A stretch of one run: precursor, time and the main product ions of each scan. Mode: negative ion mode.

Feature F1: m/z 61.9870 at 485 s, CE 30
productMz:61.987, rel:100

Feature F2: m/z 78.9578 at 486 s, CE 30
productMz:78.958, rel:100

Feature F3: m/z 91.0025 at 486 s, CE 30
productMz:58.226, rel:100; productMz:69.048, rel:85; productMz:70.876, rel:91; productMz:87.550, rel:89

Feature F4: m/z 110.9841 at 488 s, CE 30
productMz:78.958, rel:100; productMz:110.984, rel:4

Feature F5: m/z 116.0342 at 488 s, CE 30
productMz:72.044, rel:10; productMz:74.023, rel:100; productMz:116.034, rel:7

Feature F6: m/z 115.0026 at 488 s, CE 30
productMz:57.044, rel:2; productMz:71.013, rel:100; productMz:109.978, rel:2; productMz:113.089, rel:2; productMz:115.002, rel:11

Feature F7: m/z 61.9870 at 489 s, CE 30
productMz:61.987, rel:100

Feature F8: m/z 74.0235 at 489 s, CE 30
productMz:74.023, rel:100

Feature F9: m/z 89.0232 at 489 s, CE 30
productMz:57.041, rel:7; productMz:59.013, rel:11; productMz:60.992, rel:12; productMz:71.013, rel:8; productMz:89.023, rel:100

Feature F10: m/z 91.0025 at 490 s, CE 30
productMz:56.818, rel:78; productMz:57.589, rel:71; productMz:62.396, rel:100; productMz:78.433, rel:84

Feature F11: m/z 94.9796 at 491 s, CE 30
productMz:79.956, rel:73; productMz:82.065, rel:2; productMz:85.039, rel:2; productMz:94.980, rel:100

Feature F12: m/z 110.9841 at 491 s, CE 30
productMz:78.958, rel:100; productMz:110.984, rel:5

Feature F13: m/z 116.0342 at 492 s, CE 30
productMz:72.016, rel:3; productMz:72.044, rel:12; productMz:74.023, rel:100; productMz:116.034, rel:4

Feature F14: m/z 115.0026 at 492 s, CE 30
productMz:71.013, rel:100; productMz:115.003, rel:16

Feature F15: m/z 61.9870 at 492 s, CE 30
productMz:61.987, rel:100

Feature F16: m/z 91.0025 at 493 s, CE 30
productMz:63.263, rel:100

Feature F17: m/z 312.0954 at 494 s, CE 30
productMz:133.015, rel:6; productMz:150.041, rel:100; productMz:312.095, rel:54

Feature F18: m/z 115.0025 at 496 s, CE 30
productMz:71.013, rel:100; productMz:115.003, rel:11

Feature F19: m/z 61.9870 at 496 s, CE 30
productMz:61.987, rel:100

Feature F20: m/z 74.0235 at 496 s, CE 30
productMz:74.023, rel:100

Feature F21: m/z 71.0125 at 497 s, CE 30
productMz:51.282, rel:4; productMz:71.013, rel:100

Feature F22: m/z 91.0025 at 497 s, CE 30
productMz:53.907, rel:86; productMz:64.762, rel:100; productMz:75.118, rel:93; productMz:86.472, rel:74

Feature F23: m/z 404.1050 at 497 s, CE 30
productMz:61.987, rel:100

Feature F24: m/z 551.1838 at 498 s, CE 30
productMz:57.033, rel:2; productMz:85.028, rel:8; productMz:87.008, rel:4; productMz:129.018, rel:11; productMz:159.029, rel:3; productMz:209.066, rel:100

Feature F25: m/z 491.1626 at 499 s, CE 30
productMz:89.023, rel:8; productMz:131.034, rel:3; productMz:149.045, rel:100

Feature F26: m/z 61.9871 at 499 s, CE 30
productMz:61.987, rel:100

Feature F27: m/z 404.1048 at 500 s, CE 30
productMz:61.987, rel:100

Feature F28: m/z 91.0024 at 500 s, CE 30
productMz:52.304, rel:100; productMz:59.719, rel:83; productMz:60.470, rel:82

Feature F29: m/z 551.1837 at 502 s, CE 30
productMz:85.028, rel:7; productMz:87.008, rel:5; productMz:129.018, rel:10; productMz:159.029, rel:4; productMz:209.066, rel:100

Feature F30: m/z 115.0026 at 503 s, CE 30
productMz:71.013, rel:100; productMz:115.003, rel:13

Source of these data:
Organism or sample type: Arabidopsis thaliana
Mass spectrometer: Thermo Q Exactive HF hybrid Orbitrap
Method: HILIC amide, negative mode
Material: plant tissue
Data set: Arabidopsis Nit1 knockout metabolomics
